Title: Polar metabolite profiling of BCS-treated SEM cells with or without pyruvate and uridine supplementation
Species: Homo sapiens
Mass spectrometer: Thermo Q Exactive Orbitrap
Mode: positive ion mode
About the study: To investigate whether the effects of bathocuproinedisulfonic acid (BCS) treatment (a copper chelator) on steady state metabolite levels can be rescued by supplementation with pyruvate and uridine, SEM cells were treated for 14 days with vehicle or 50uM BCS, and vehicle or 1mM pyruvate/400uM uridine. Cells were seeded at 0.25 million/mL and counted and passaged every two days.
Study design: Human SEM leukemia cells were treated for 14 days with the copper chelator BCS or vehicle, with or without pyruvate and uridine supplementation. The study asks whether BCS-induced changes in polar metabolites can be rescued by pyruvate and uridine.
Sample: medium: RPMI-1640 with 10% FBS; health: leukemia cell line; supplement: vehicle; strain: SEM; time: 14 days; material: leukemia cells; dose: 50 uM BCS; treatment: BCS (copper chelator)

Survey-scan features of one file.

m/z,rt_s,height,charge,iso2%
104.008,1084,1.1e5,-,-
659.270,1086,2.6e5,-,-
697.314,1086,1.9e5,-,-
136.021,1086,1.8e5,-,-
827.735,1086,1.7e5,-,-
806.755,1086,1.6e5,-,-
106.971,1086,1.6e5,-,-
572.820,1086,1.6e5,-,-
528.853,1087,2.4e5,-,-
313.142,1087,1.9e5,-,-
89.059,1087,7.9e4,-,-
88.112,1089,1.2e5,-,-
130.159,1090,1.6e5,-,-
89.107,1090,9.2e4,-,-
124.087,1090,8.2e4,-,-
129.138,1092,2.2e5,-,-
261.130,1092,1.3e5,-,-
273.166,1092,1.2e5,-,-
378.877,1092,1.2e5,-,-
74.060,1092,1.1e5,-,-
120.055,1092,9.0e4,-,-
100.075,1092,8.5e4,-,-
73.065,1092,6.1e4,-,-
398.870,1092,5.1e4,-,-
128.994,1093,2.3e5,-,-
286.927,1093,1.4e5,-,-
247.166,1093,7.2e4,-,-
163.075,1095,1.1e5,-,-
167.106,1095,5.6e4,-,-
180.963,1096,2.6e5,-,-
202.921,1096,9.8e4,-,-
159.185,1096,9.6e4,-,-
296.130,1096,8.6e4,-,-
268.893,1096,5.2e4,-,-
139.075,1096,4.9e4,-,-
233.174,1096,4.7e4,-,-
97.076,1096,4.7e4,-,-
78.955,1097,4.2e5,-,-
140.971,1097,2.5e5,-,-
187.126,1097,2.4e5,-,-
433.328,1097,1.7e5,-,-
170.096,1097,1.3e5,-,-
186.944,1097,1.2e5,-,-
161.164,1097,8.8e4,-,-
158.165,1097,7.3e4,-,-
147.168,1097,7.2e4,-,-
130.086,1097,4.5e4,-,-
674.739,1099,1.7e5,-,-
172.152,1099,9.7e4,-,-
670.799,1099,9.0e4,-,-
144.138,1099,8.4e4,-,-
564.835,1099,8.1e4,-,-
83.060,1099,7.1e4,-,-
820.725,1099,6.5e4,-,-
732.797,1099,5.9e4,-,-
252.996,1099,4.8e4,-,-
148.096,1099,4.7e4,-,-
115.075,1099,4.5e4,-,-
334.872,1100,5.0e5,-,-
568.780,1100,3.5e5,-,-
502.811,1100,3.3e5,-,-
440.836,1100,2.5e5,-,-
330.875,1100,1.8e5,-,-
630.778,1100,1.8e5,-,-
524.819,1100,1.7e5,-,-
546.802,1100,1.7e5,-,-
502.837,1100,1.7e5,-,-
608.800,1100,1.6e5,-,-
608.774,1100,1.5e5,-,-
586.818,1100,1.3e5,-,-
692.777,1100,1.3e5,-,-
714.760,1100,1.3e5,-,-
436.838,1100,1.2e5,-,-
652.762,1100,1.1e5,-,-
780.703,1100,1.1e5,-,-
146.931,1100,1.0e5,-,-
542.856,1100,1.0e5,-,-
136.062,1100,8.8e4,-,-
798.741,1100,8.0e4,-,-
398.843,1100,7.9e4,-,-
736.743,1100,7.7e4,-,-
648.816,1100,6.8e4,-,-
249.184,1100,5.8e4,-,-
205.190,1100,4.3e4,-,-
253.179,1100,4.2e4,-,-
172.096,1100,4.2e4,-,-
418.854,1102,3.0e5,-,-
312.891,1102,2.1e5,-,-
268.901,1102,1.7e5,-,-
480.854,1102,1.6e5,-,-
144.920,1102,1.2e5,-,-
396.871,1102,1.1e5,-,-
414.004,1102,8.3e4,-,-
202.180,1102,7.2e4,-,-
758.719,1102,4.8e4,-,-
182.165,1102,4.1e4,-,-
224.912,1104,3.1e5,-,-
478.792,1104,3.0e5,-,-
584.755,1104,1.7e5,-,-
518.785,1104,1.5e5,-,-
228.909,1104,1.3e5,-,-
144.921,1104,1.3e5,-,-
331.000,1104,1.0e5,-,-
646.753,1104,9.6e4,-,-
111.055,1104,9.2e4,-,-
624.744,1104,7.6e4,-,-
690.715,1104,7.6e4,-,-
624.770,1104,7.5e4,-,-
562.773,1104,7.2e4,-,-
155.106,1104,6.9e4,-,-
602.792,1104,6.5e4,-,-
668.737,1104,6.2e4,-,-
708.751,1104,5.8e4,-,-
277.200,1104,3.8e4,-,-
207.159,1104,3.7e4,-,-
372.827,1105,5.5e5,-,-
412.820,1105,3.8e5,-,-
350.846,1105,2.5e5,-,-
456.810,1105,1.5e5,-,-
186.918,1105,1.4e5,-,-
434.828,1105,1.4e5,-,-
534.759,1105,1.1e5,-,-
600.729,1105,1.1e5,-,-
496.829,1105,9.9e4,-,-
374.825,1105,7.6e4,-,-
518.811,1105,7.4e4,-,-
540.793,1105,7.2e4,-,-
640.745,1105,7.2e4,-,-
558.826,1105,7.0e4,-,-
178.122,1105,6.6e4,-,-
414.818,1105,6.6e4,-,-
664.789,1105,6.6e4,-,-
578.747,1105,5.8e4,-,-
412.845,1105,5.6e4,-,-
346.848,1105,4.9e4,-,-
684.707,1105,4.8e4,-,-
702.743,1105,4.4e4,-,-
388.802,1107,3.4e5,-,-
428.794,1107,2.6e5,-,-
494.766,1107,2.1e5,-,-
202.892,1107,1.9e5,-,-
450.802,1107,1.1e5,-,-
328.864,1107,1.0e5,-,-
472.784,1107,9.9e4,-,-
240.886,1107,9.6e4,-,-
616.699,1107,8.8e4,-,-
150.026,1107,8.7e4,-,-
160.893,1107,7.0e4,-,-
196.937,1107,5.9e4,-,-
550.734,1107,5.8e4,-,-
556.764,1107,5.7e4,-,-
618.762,1107,5.6e4,-,-
430.791,1107,5.2e4,-,-
144.935,1107,5.1e4,-,-
280.161,1107,5.1e4,-,-
496.765,1107,4.6e4,-,-
596.784,1107,4.2e4,-,-
330.007,1107,4.0e4,-,-
352.844,1107,3.9e4,-,-
678.699,1107,3.9e4,-,-
284.875,1107,3.8e4,-,-
168.138,1107,3.7e4,-,-
366.819,1108,2.0e5,-,-
444.768,1108,1.6e5,-,-
510.740,1108,1.5e5,-,-
80.953,1108,1.4e5,-,-
324.828,1108,1.4e5,-,-
244.883,1108,9.5e4,-,-
390.799,1108,7.2e4,-,-
512.802,1108,6.7e4,-,-
428.819,1108,6.4e4,-,-
237.169,1108,6.3e4,-,-
574.801,1108,6.1e4,-,-
368.817,1108,5.0e4,-,-
634.736,1108,4.4e4,-,-
718.718,1108,4.3e4,-,-
534.785,1108,4.1e4,-,-
404.775,1110,2.9e5,-,-
526.714,1110,1.3e5,-,-
194.117,1110,1.1e5,-,-
344.838,1110,1.1e5,-,-
460.742,1110,1.0e5,-,-
466.776,1110,9.6e4,-,-
504.733,1110,8.1e4,-,-
406.773,1110,8.0e4,-,-
528.777,1110,7.6e4,-,-
488.758,1110,7.0e4,-,-
590.776,1110,5.9e4,-,-
550.760,1110,5.4e4,-,-
239.127,1110,5.2e4,-,-
650.711,1110,5.2e4,-,-
446.766,1110,5.2e4,-,-
107.070,1110,5.1e4,-,-
566.705,1110,5.0e4,-,-
750.661,1110,4.9e4,-,-
612.753,1110,4.7e4,-,-
528.713,1110,4.5e4,-,-
688.663,1110,4.2e4,-,-
252.049,1110,3.8e4,-,-
648.648,1110,3.7e4,-,-
338.804,1111,4.7e5,-,-
382.793,1111,2.1e5,-,-
340.802,1111,1.3e5,-,-
542.689,1111,1.1e5,-,-
160.894,1111,8.1e4,-,-
164.897,1111,7.1e4,-,-
160.907,1111,6.2e4,-,-
604.687,1111,4.2e4,-,-
212.911,1111,3.8e4,-,-
300.810,1113,3.4e5,-,-
260.857,1113,2.2e5,-,-
218.865,1113,2.1e5,-,-
420.749,1113,1.9e5,-,-
544.752,1113,9.1e4,-,-
444.793,1113,7.6e4,-,-
384.791,1113,6.5e4,-,-
644.703,1113,6.2e4,-,-
422.747,1113,6.0e4,-,-
666.686,1113,6.0e4,-,-
606.750,1113,5.9e4,-,-
582.705,1113,5.7e4,-,-
262.855,1113,5.4e4,-,-
766.637,1113,5.2e4,-,-
628.729,1113,4.4e4,-,-
478.714,1113,4.3e4,-,-
322.856,1113,4.3e4,-,-
462.766,1113,4.2e4,-,-
302.808,1113,4.0e4,-,-
744.659,1113,3.8e4,-,-
360.812,1114,1.3e5,-,-
460.768,1114,1.1e5,-,-
476.716,1114,8.1e4,-,-
498.724,1114,7.6e4,-,-
156.945,1114,6.7e4,-,-
429.237,1114,6.7e4,-,-
176.866,1114,5.9e4,-,-
620.658,1114,4.7e4,-,-
522.705,1114,4.0e4,-,-
544.688,1114,4.0e4,-,-
238.890,1114,4.0e4,-,-
560.658,1114,3.9e4,-,-
276.830,1116,3.0e5,-,-
398.767,1116,1.6e5,-,-
436.723,1116,1.3e5,-,-
356.776,1116,1.2e5,-,-
138.919,1116,1.1e5,-,-
482.750,1116,8.4e4,-,-
682.656,1116,6.3e4,-,-
400.765,1116,6.1e4,-,-
115.094,1116,4.7e4,-,-
138.055,1116,3.9e4,-,-
232.841,1117,3.5e5,-,-
180.871,1117,1.7e5,-,-
234.839,1117,1.1e5,-,-
278.828,1117,8.8e4,-,-
560.722,1117,8.7e4,-,-
660.678,1117,6.7e4,-,-
176.883,1117,5.9e4,-,-
536.681,1117,5.8e4,-,-
492.690,1117,5.7e4,-,-
338.830,1117,5.5e4,-,-
574.634,1117,5.0e4,-,-
176.881,1117,4.6e4,-,-
318.782,1117,4.4e4,-,-
187.180,1117,4.4e4,-,-
254.864,1117,4.3e4,-,-
562.720,1117,3.9e4,-,-
500.722,1117,3.9e4,-,-
185.117,1117,3.8e4,-,-
354.778,1119,3.0e5,-,-
316.783,1119,2.0e5,-,-
376.785,1119,1.7e5,-,-
370.751,1119,1.6e5,-,-
378.783,1119,6.9e4,-,-
372.750,1119,6.7e4,-,-
576.696,1119,6.0e4,-,-
416.739,1119,5.7e4,-,-
212.212,1119,5.6e4,-,-
782.612,1119,5.6e4,-,-
438.721,1119,5.5e4,-,-
452.697,1119,5.4e4,-,-
514.698,1119,4.4e4,-,-
760.628,1119,4.3e4,-,-
662.676,1119,4.1e4,-,-
414.741,1120,1.3e5,-,-
476.741,1120,8.7e4,-,-
558.659,1120,8.7e4,-,-
172.919,1120,7.5e4,-,-
622.720,1120,6.5e4,-,-
698.630,1120,5.8e4,-,-
638.695,1120,4.8e4,-,-
676.646,1120,4.0e4,-,-
636.632,1120,3.8e4,-,-
143.154,1122,9.9e4,-,-
141.138,1122,8.6e4,-,-
520.707,1122,7.1e4,-,-
157.133,1122,5.2e4,-,-
132.102,1122,4.3e4,-,-
140.126,1122,4.2e4,-,-
614.649,1122,3.7e4,-,-
250.050,1124,1.8e5,-,-
798.587,1124,4.5e4,-,-
239.148,1125,1.2e5,-,-
598.679,1125,5.9e4,-,-
115.123,1127,1.2e5,-,-
190.049,1127,4.7e4,-,-
169.085,1127,4.5e4,-,-
828.082,1127,3.9e4,-,-
173.080,1128,1.1e5,-,-
153.091,1130,5.8e4,-,-
343.143,1130,5.7e4,-,-
710.071,1130,4.1e4,-,-
172.133,1131,1.1e5,-,-
199.180,1133,1.0e5,-,-
228.195,1138,1.7e5,-,-
304.247,1138,7.6e4,-,-
388.802,1139,1.0e5,-,-
184.180,1139,9.4e4,-,-
218.110,1139,7.0e4,-,-
494.766,1139,4.6e4,-,-
350.846,1139,4.3e4,-,-
510.740,1139,4.3e4,-,-
250.891,1142,2.7e5,-,-
306.857,1142,1.8e5,-,-
290.883,1142,1.8e5,-,-
184.920,1142,1.4e5,-,-
372.827,1142,8.3e4,-,-
412.820,1142,5.8e4,-,-
428.794,1142,4.8e4,-,-
478.791,1147,4.1e4,-,-
356.854,1149,7.6e4,-,-
396.846,1149,4.9e4,-,-
202.917,1149,4.5e4,-,-
193.143,1150,8.9e4,-,-
312.899,1150,4.3e4,-,-
274.910,1153,1.3e5,-,-
340.880,1153,6.2e4,-,-
334.872,1153,3.9e4,-,-
295.210,1155,3.9e4,-,-
180.964,1155,3.8e4,-,-
234.917,1156,2.2e5,-,-
251.185,1156,1.5e5,-,-
199.169,1156,1.2e5,-,-
244.190,1156,9.7e4,-,-
256.175,1156,4.3e4,-,-
223.063,1156,4.1e4,-,-
309.226,1158,8.0e4,-,-
186.944,1158,7.5e4,-,-
211.096,1158,4.9e4,-,-
169.122,1158,4.7e4,-,-
194.084,1158,3.8e4,-,-
190.107,1161,4.3e4,-,-
422.862,1161,3.9e4,-,-
390.875,1166,4.2e4,-,-
164.067,1167,1.5e5,-,-
213.159,1169,6.4e4,-,-
218.948,1172,6.7e4,-,-
140.971,1172,6.4e4,-,-
226.936,1172,4.4e4,-,-
139.123,1174,3.9e5,-,-
296.924,1174,1.3e5,-,-
363.170,1174,4.2e4,-,-
125.107,1175,1.3e5,-,-
161.050,1175,1.2e5,-,-
168.946,1177,1.5e5,-,-
438.838,1183,4.7e4,-,-
234.076,1185,6.4e4,-,-
362.896,1185,5.3e4,-,-
462.145,1185,5.0e4,-,-
82.013,1185,3.9e4,-,-
197.016,1186,1.3e5,-,-
233.967,1186,6.2e4,-,-
351.935,1189,9.0e4,-,-
141.051,1189,4.8e4,-,-
219.982,1189,4.3e4,-,-
104.070,1191,9.6e4,-,-
340.880,1191,7.2e4,-,-
152.128,1191,6.4e4,-,-
378.871,1191,4.9e4,-,-
380.872,1191,4.5e4,-,-
274.943,1192,5.3e4,-,-
123.040,1194,1.8e5,-,-
198.000,1194,9.1e4,-,-
297.959,1194,8.0e4,-,-
139.018,1194,7.8e4,-,-
120.023,1194,5.4e4,-,-
311.944,1194,4.2e4,-,-
155.990,1194,3.7e4,-,-
144.982,1195,3.2e5,-,-
143.039,1195,2.3e5,-,-
239.138,1195,2.0e5,-,-
188.175,1195,7.8e4,-,-
119.039,1195,7.0e4,-,-
174.000,1195,4.7e4,-,-
452.879,1195,4.7e4,-,-
97.991,1197,7.3e4,-,-
274.993,1197,6.2e4,-,-
221.016,1197,4.4e4,-,-
180.044,1197,4.4e4,-,-
256.983,1197,4.1e4,-,-
378.898,1197,3.8e4,-,-
146.980,1199,1.2e5,-,-
202.921,1199,6.2e4,-,-
121.086,1199,4.3e4,-,-
1001.785,1681,4.3e4,1,-
1048.770,1681,4.1e4,1,33
